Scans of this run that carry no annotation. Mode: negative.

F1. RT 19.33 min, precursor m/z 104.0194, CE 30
65.0081|80;
72.1211|100;
101.6255|86

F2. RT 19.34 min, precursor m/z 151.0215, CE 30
54.5078|6;
72.1502|7;
76.7342|8;
97.7189|12;
103.6673|7;
104.0196|15;
105.0158|100;
131.0123|33

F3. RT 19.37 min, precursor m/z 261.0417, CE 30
129.0199|26;
130.0166|100;
131.0123|58;
216.0385|3;
217.0358|16;
218.0307|23;
219.0265|3;
243.0308|8;
244.0287|8;
261.0435|8

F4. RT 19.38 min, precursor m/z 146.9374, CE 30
71.2553|91;
84.8544|81;
102.9472|100;
120.8905|68

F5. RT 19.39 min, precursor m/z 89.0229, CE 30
52.3236|7;
60.9915|12;
69.1178|7;
72.6198|9;
80.9211|7;
89.0233|100

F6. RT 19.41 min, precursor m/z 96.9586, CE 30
78.9574|21;
79.9557|5;
96.9584|100

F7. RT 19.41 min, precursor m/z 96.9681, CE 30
78.9574|100;
79.9557|20

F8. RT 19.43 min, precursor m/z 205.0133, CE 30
71.8951|2;
130.0165|11;
131.0120|23;
157.8621|2;
158.0108|37;
159.0082|100;
161.0223|3;
174.0243|3;
175.0195|7

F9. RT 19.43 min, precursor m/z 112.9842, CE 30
68.9943|100;
112.9836|6

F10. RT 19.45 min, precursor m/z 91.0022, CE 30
58.5346|30;
63.9499|33;
67.5270|33;
71.2924|100;
74.2874|33;
80.7006|33;
84.0308|30

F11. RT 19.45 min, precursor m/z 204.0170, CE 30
75.0037|3;
101.0045|3;
115.9193|3;
129.0198|4;
130.0168|19;
131.0123|22;
140.9962|2;
157.0155|10;
158.0108|100;
159.0083|87;
161.0223|2;
174.0243|8;
175.0193|5

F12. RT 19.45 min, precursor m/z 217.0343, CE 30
72.9721|2;
86.0092|4;
87.0051|7;
112.9837|3;
130.0166|3;
133.0105|2;
144.0330|2;
171.9077|2;
199.0223|3;
200.0194|3;
217.0359|100

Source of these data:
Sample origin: Homo sapiens
Mass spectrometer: Agilent 6545 QTOF
Genotype: KDM2B knockdown (shKDM2B)
Extract: 80% methanol
Strain: MDA-MB-231
Material: breast cancer cells
Sample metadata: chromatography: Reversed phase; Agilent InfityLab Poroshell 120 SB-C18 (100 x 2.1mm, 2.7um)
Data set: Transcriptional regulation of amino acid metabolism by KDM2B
